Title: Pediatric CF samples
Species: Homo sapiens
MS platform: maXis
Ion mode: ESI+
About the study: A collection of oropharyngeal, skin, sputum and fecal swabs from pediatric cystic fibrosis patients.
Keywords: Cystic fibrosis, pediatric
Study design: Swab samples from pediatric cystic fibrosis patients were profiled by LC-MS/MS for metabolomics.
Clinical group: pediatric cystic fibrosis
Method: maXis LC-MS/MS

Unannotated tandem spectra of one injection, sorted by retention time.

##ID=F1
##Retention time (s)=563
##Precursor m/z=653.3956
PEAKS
175.0938:4
305.1588:4
311.2934:85
312.3026:12
324.0692:5
337.0396:5
337.1019:100
338.1053:22
339.1062:7
568.4649:4
585.4195:31
586.4141:15
651.4223:7
651.4630:7

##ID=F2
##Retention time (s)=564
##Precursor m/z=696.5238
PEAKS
135.1124:9
171.1343:100
227.1972:67
228.1953:13
247.2018:6
282.2788:8
311.2907:32
321.0622:19
339.0622:6
349.0565:10
377.1239:5
405.1330:6
432.3357:6
694.4353:6

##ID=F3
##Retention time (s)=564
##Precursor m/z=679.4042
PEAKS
95.0815:16
100.0408:7
107.0824:9
125.1311:11
151.0747:7
172.1343:7
337.1030:41
338.1072:14
365.1339:100
366.1392:36
537.4836:10
676.4201:10
677.3902:28
679.3974:98

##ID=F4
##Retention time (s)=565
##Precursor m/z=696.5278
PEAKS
171.1355:99
172.1383:11
227.1960:100
228.2010:15
243.0001:8
281.1512:7
308.0705:9
309.2703:12
311.2357:8
311.2940:10
321.0605:17
397.2393:12
405.1171:11
694.4567:12

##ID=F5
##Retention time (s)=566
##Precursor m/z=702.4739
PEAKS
184.0700:79
321.0548:51
339.2835:41
349.0617:31
367.0623:96
377.1259:63
423.1246:100
424.1338:40
479.1908:59
535.2567:30
553.2586:40
609.3318:28
665.4680:34
687.4841:56

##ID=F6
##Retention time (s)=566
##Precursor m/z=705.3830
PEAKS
184.0702:13
323.0683:5
361.1626:22
365.1315:16
397.2312:5
447.2024:6
476.2397:13
649.3297:18
687.4879:7
702.5034:7
702.5444:5
703.4822:10
703.5189:7
705.3827:100

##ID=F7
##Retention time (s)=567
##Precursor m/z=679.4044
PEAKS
139.1076:9
198.1159:6
227.1290:7
337.1023:28
365.1349:100
366.1402:10
367.0715:9
367.1393:8
537.4865:10
623.3438:6
676.3805:7
677.3842:17
677.4823:15
679.4023:68

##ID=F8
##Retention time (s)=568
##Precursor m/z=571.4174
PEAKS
187.0270:5
207.1114:5
209.1572:7
220.1736:4
259.0801:4
293.2320:4
337.0949:4
339.2789:4
354.3041:4
397.3651:4
511.3464:4
556.4536:4
569.4260:9
571.4165:100

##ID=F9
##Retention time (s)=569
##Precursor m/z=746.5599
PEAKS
85.0242:12
161.1204:10
184.0692:100
221.1340:10
365.1335:15
387.2361:11
447.2870:11
453.2910:13
475.2652:9
603.5312:13
663.4829:11
742.9628:9
743.4423:11
746.5552:9

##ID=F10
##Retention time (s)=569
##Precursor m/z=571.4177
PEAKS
95.0464:8
99.0401:6
135.0756:12
137.0941:7
179.0710:6
220.2067:8
237.0534:8
346.3172:7
397.2844:9
404.2707:7
482.3788:7
568.4214:7
569.4327:11
571.4206:100

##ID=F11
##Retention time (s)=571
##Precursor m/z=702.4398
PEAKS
184.0713:7
223.0233:15
248.9998:16
267.0084:20
276.9958:8
295.0049:100
296.0103:7
313.0156:83
314.0153:6
315.0195:5
323.0752:5
339.2954:5
369.0772:22
425.1438:9

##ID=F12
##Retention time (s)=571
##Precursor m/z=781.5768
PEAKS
115.0711:12
117.0858:23
157.1209:11
175.1320:41
184.0697:100
185.0787:14
215.1613:11
233.1727:25
234.1751:12
365.1324:12
447.2863:16
778.5074:11
779.4356:13
779.4717:14

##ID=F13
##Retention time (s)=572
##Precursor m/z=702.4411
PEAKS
177.0162:9
221.0033:8
223.0219:27
249.0033:12
251.0126:6
267.0097:9
295.0055:100
313.0168:63
314.0167:10
339.2855:6
351.0786:6
369.0772:26
425.1413:10
687.4908:6

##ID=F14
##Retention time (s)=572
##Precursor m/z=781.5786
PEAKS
117.0863:60
157.1201:35
175.1297:49
184.0706:100
233.1724:57
244.1615:19
291.2130:46
337.1057:20
349.2581:24
389.2553:19
465.3388:22
483.3547:20
505.3326:22
779.4537:44

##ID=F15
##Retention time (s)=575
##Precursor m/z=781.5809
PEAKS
117.0871:100
157.1190:49
175.1305:72
184.0698:60
186.1227:26
215.1425:43
233.1708:95
244.1628:30
291.2144:43
447.2935:36
465.3409:26
679.4535:26
721.4763:26
779.4520:54

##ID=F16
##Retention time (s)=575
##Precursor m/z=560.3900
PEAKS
107.0451:11
190.1205:13
197.0791:16
208.1360:14
241.1026:11
254.1371:11
305.1680:29
386.2213:14
388.2454:33
389.2524:13
500.3669:20
501.3828:19
558.3630:17
560.3869:100

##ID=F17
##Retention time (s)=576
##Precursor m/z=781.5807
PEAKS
117.0868:66
157.1170:24
175.1300:98
184.0692:44
215.1407:29
233.1727:100
291.2128:44
299.7285:26
349.2586:28
407.3026:29
447.2934:29
465.3428:26
621.4171:24
779.4575:23

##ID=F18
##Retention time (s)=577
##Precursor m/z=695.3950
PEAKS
175.1192:6
379.3520:6
491.3727:7
521.2646:6
537.2853:8
591.3181:6
593.3254:12
621.3415:12
639.3386:10
640.3450:9
692.4820:6
693.3846:19
693.4614:7
695.3961:100

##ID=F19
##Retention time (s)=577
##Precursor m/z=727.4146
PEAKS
433.1730:6
599.4232:9
615.3063:6
667.3513:5
668.3326:9
669.3473:8
671.3599:13
723.3854:15
724.3931:15
724.4933:10
725.3985:17
725.4523:10
725.5113:9
727.4120:100

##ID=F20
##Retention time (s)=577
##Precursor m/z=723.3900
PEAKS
184.0681:12
261.1121:9
305.0399:13
333.0349:34
337.0999:10
389.0938:16
445.1623:17
501.2357:13
575.2959:13
667.3380:11
671.3456:11
721.4177:20
721.4865:19
723.3922:100

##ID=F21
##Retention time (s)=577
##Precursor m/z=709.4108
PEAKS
297.0204:2
365.1345:6
505.2812:1
577.2664:3
578.2620:1
579.2708:4
580.2805:2
607.3448:2
651.3336:6
652.3359:3
653.3475:8
654.3592:3
707.3961:50
709.4106:100

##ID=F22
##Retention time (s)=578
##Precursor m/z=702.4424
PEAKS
223.0216:11
225.0363:14
248.9993:19
251.0138:14
267.0099:14
295.0065:51
296.0102:11
297.0218:100
313.0162:38
315.0312:92
369.0780:20
371.0972:21
425.1426:14
427.1565:14

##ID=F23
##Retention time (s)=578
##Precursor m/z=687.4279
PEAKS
225.0369:19
249.0060:8
251.0153:9
267.0091:12
269.0289:11
295.0094:13
297.0219:100
299.0067:9
301.0161:9
309.2776:9
315.0319:91
316.0381:8
323.1489:9
371.0924:9

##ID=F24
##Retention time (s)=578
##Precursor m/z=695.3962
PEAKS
227.1219:22
311.2873:5
351.1253:5
399.2339:7
489.3535:5
491.3740:10
507.3672:9
519.2469:6
593.3224:8
594.3278:7
621.3157:8
661.4774:6
693.4937:5
695.3977:100

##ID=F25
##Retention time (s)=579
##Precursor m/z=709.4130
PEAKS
297.0232:2
299.0233:1
315.0320:2
365.1335:4
577.2631:2
579.2808:3
597.2845:1
607.3485:1
651.3356:4
652.3473:1
653.3541:8
654.3564:3
707.3973:34
709.4136:100

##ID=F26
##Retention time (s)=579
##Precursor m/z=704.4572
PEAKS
225.0365:18
249.0006:12
269.0268:8
295.0047:18
297.0221:100
298.0297:15
313.0180:17
315.0330:86
316.0382:12
323.0750:9
365.1370:8
371.0954:26
427.1585:16
651.3370:10

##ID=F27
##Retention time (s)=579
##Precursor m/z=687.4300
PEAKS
179.0255:10
211.0233:12
225.0365:36
229.0331:11
251.0168:12
255.0138:8
269.0281:15
283.0084:7
295.0036:9
297.0221:100
298.0262:12
315.0329:83
316.0393:10
371.1006:8

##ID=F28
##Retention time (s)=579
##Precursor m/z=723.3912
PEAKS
293.0650:2
305.0389:1
333.0369:4
337.1117:2
423.2057:2
599.4367:2
611.2721:5
665.3311:2
667.3293:13
668.3381:2
669.3273:2
721.4077:6
721.5061:2
723.3947:100

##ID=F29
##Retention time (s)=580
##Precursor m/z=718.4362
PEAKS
236.9968:17
239.0906:16
267.0828:21
292.9911:12
295.1580:20
306.2788:39
311.0032:21
311.0816:10
323.1479:34
367.1400:45
397.2177:32
423.2007:100
424.2032:21
497.2746:30

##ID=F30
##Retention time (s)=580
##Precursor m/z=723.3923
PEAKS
239.0886:2
294.0686:2
333.0391:2
337.1020:1
424.2056:2
593.2590:4
611.2734:6
612.2715:2
667.3308:23
668.3388:6
669.3328:3
721.4156:6
721.5258:2
723.3917:100

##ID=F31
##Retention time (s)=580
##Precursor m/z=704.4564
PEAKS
225.0356:14
249.0003:13
251.0161:10
269.0283:12
295.0061:13
297.0220:100
298.0236:17
313.0158:12
315.0333:79
316.0363:13
323.0785:7
333.0368:9
371.0940:16
427.1551:12

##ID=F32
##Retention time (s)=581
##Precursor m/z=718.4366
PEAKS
237.0011:28
239.0880:32
295.1522:17
306.2759:16
311.0714:19
323.1471:28
324.1508:13
349.1252:20
367.1366:29
397.2171:17
423.1987:100
424.2020:22
497.2795:30
525.2652:24

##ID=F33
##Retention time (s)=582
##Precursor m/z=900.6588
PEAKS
171.1370:5
177.1131:7
199.1663:100
203.1872:9
227.1994:87
228.2084:7
243.2008:5
245.1888:7
255.2285:8
271.2288:8
337.1098:6
509.3804:5
899.1532:6
900.6511:49

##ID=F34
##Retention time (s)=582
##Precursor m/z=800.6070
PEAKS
103.0718:4
149.0175:20
167.0320:8
184.0691:8
278.2184:4
279.1618:7
301.1365:6
311.2905:37
312.2954:7
391.2810:5
413.2657:100
414.2690:19
483.3812:5
800.6042:9

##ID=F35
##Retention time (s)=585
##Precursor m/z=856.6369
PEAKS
175.1306:5
184.0689:4
199.1655:100
200.1688:12
227.1962:76
228.2020:19
243.1904:7
332.2666:3
359.2800:5
375.2672:3
465.3826:3
853.5489:4
853.6119:5
856.6335:30

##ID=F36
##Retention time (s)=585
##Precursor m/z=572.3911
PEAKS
178.1317:11
187.0314:10
202.1142:11
220.1279:16
248.1261:44
266.1372:13
319.1807:11
337.1108:9
400.2441:19
460.2671:24
461.2660:10
512.3690:28
569.4169:11
572.3882:100

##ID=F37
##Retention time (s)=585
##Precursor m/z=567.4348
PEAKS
89.0517:7
119.0498:7
135.1183:7
175.1247:8
192.1344:10
202.1193:26
209.1160:7
221.1109:11
230.1154:16
248.1249:100
266.1352:69
333.2086:7
565.4344:7
567.4320:12

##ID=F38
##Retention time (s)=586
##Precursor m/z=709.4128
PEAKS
297.0214:3
299.0321:4
311.2917:12
315.0347:3
337.1014:13
338.1056:7
365.1336:31
366.1409:6
579.2725:4
613.4371:2
653.3566:7
654.3599:2
707.4824:3
709.4103:100

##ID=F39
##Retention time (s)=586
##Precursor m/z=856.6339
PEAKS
171.1389:6
177.1125:5
199.1657:100
200.1701:12
227.1961:73
228.2004:7
243.1926:4
255.2303:13
271.2344:4
331.2474:5
467.3024:4
515.3718:6
516.3699:6
856.6290:33

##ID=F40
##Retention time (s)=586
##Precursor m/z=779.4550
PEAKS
97.0595:5
115.0720:12
146.9789:6
184.0728:10
337.1002:5
365.1308:5
429.2825:5
705.3795:11
721.4808:6
723.3775:5
777.4332:6
777.5095:9
777.5712:10
779.4564:100

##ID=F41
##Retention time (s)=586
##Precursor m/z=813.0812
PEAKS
157.1153:54
175.1271:80
184.0708:75
186.1183:37
233.1738:100
273.1834:48
291.2158:44
302.2021:37
407.3007:47
563.3757:57
810.6036:65
811.1019:35
811.5519:52
813.0829:57

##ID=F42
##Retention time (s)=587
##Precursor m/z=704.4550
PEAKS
109.0935:11
163.0705:12
207.0316:10
207.0985:11
225.0380:11
297.0189:83
298.0267:13
315.0334:100
337.1033:51
365.1331:88
371.0905:20
427.1557:26
687.4778:17
701.4554:14

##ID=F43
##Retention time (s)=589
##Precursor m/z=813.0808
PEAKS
117.0870:59
157.1178:33
175.1302:78
186.1209:33
199.1671:83
227.1977:93
233.1724:100
291.2137:37
349.2573:32
447.2937:39
563.3793:30
679.4543:36
810.6031:50
813.0808:58

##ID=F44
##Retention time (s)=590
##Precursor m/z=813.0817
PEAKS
117.0867:70
157.1201:43
175.1309:100
186.1206:63
215.1421:58
233.1705:92
244.1630:42
273.1855:53
291.2131:51
349.2564:34
505.3344:38
563.3760:41
810.6028:39
813.0773:56

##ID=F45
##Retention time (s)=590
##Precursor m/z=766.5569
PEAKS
145.0823:25
175.1320:39
199.1655:100
203.1301:38
221.1422:33
227.2010:49
279.1823:34
337.1040:43
365.1350:40
366.1413:26
435.2923:44
763.4498:32
764.4653:32
766.5583:44

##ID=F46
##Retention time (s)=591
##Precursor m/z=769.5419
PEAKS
175.1288:17
184.0699:22
199.1669:82
200.1693:22
203.1255:17
227.1977:100
228.2016:32
229.1391:13
599.4341:15
765.4933:16
766.5548:25
767.5198:18
767.5590:30
767.6046:17

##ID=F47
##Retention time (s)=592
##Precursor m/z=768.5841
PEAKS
133.0820:3
157.1241:3
171.1329:3
175.1295:4
184.0729:4
199.1661:98
200.1681:14
203.1232:2
227.1972:100
228.2008:10
255.2283:4
765.4826:5
766.4745:5
768.5790:17

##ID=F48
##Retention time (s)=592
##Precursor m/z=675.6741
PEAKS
107.0820:7
111.1127:10
147.1176:7
153.1241:7
240.2304:5
303.3063:11
321.3170:11
322.3156:11
337.1024:100
338.1068:17
338.3395:30
339.3441:15
365.1347:97
673.4872:18

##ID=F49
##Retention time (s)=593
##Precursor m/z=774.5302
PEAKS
157.1163:35
184.0700:53
321.0585:75
339.0636:32
349.0473:29
349.1194:31
367.0632:100
423.1289:39
423.1953:29
424.1397:30
451.1985:47
479.2667:62
771.5152:40
772.0186:60

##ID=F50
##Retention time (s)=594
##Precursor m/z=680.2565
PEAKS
111.0771:2
211.0864:2
282.2595:2
337.1017:44
338.1048:5
365.1336:100
365.1965:2
366.1352:19
367.1485:5
577.4515:2
677.4146:4
677.4461:4
678.4673:3
678.5061:2

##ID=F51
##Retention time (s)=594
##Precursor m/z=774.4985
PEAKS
184.0667:100
185.0729:40
260.2384:53
275.0522:40
339.0688:59
349.0504:58
365.1318:54
367.0602:67
451.1884:72
452.1895:52
479.1879:86
497.1947:40
771.5113:66
772.4642:40

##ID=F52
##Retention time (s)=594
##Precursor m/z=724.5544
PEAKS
135.1131:4
199.1661:100
200.1680:12
227.1979:93
227.2460:4
228.2014:15
245.0920:4
301.1403:4
337.1014:6
338.1035:4
599.4255:6
722.5042:6
722.5498:6
724.5487:8

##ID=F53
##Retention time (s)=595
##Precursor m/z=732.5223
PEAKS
149.1228:5
158.0806:13
176.0857:5
184.0724:19
335.2175:6
337.0965:10
434.2713:5
491.3610:7
552.4516:7
570.4711:37
571.4923:7
729.5107:100
730.5178:62
732.5181:21

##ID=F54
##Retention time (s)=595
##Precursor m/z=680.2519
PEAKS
123.1142:2
151.1087:2
163.0704:5
195.0883:2
227.1240:5
242.1049:2
337.1030:56
338.1028:7
365.1356:100
366.1382:33
367.1542:3
677.4448:3
677.4850:4
678.5984:3

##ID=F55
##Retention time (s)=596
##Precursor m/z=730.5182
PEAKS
184.0737:8
205.1192:4
277.2092:6
309.2803:4
335.2111:9
337.1045:6
433.2997:5
435.2836:4
454.2875:5
568.4956:20
570.4720:22
571.4852:8
728.4818:5
730.5139:100

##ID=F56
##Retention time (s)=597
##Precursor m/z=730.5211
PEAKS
138.0993:10
184.0712:18
227.1970:13
261.1273:10
325.0517:13
337.1050:8
337.2663:15
550.4857:12
568.4945:27
569.5037:10
727.5321:14
728.4906:10
728.5695:9
730.5185:100

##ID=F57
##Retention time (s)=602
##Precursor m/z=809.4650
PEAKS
89.0552:3
115.0702:5
157.1159:3
163.0691:3
184.0711:20
341.0135:5
365.1339:19
366.1365:6
465.3644:8
466.3676:3
679.3377:3
707.3930:3
735.3943:5
809.4646:100

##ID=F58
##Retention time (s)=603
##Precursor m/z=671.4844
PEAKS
113.0533:5
145.0995:4
149.0561:6
217.1482:4
293.1671:4
335.2152:13
371.2586:4
391.2433:8
392.2439:5
417.2541:4
495.4076:4
595.3329:4
669.4965:8
671.4879:100

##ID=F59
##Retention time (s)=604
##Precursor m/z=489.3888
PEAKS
125.0916:6
133.0904:8
147.0865:7
159.0954:8
187.1233:10
191.1012:7
207.1281:10
233.1461:50
273.2176:8
311.2972:11
437.2091:7
451.5435:6
487.3519:26
489.3859:100

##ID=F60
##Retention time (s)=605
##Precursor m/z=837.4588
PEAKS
115.0700:11
117.0869:21
157.1202:9
175.1289:36
233.1728:29
291.2115:14
349.2580:7
367.2615:9
389.2481:7
425.3047:11
447.2908:9
563.3775:8
835.4788:21
837.4581:100
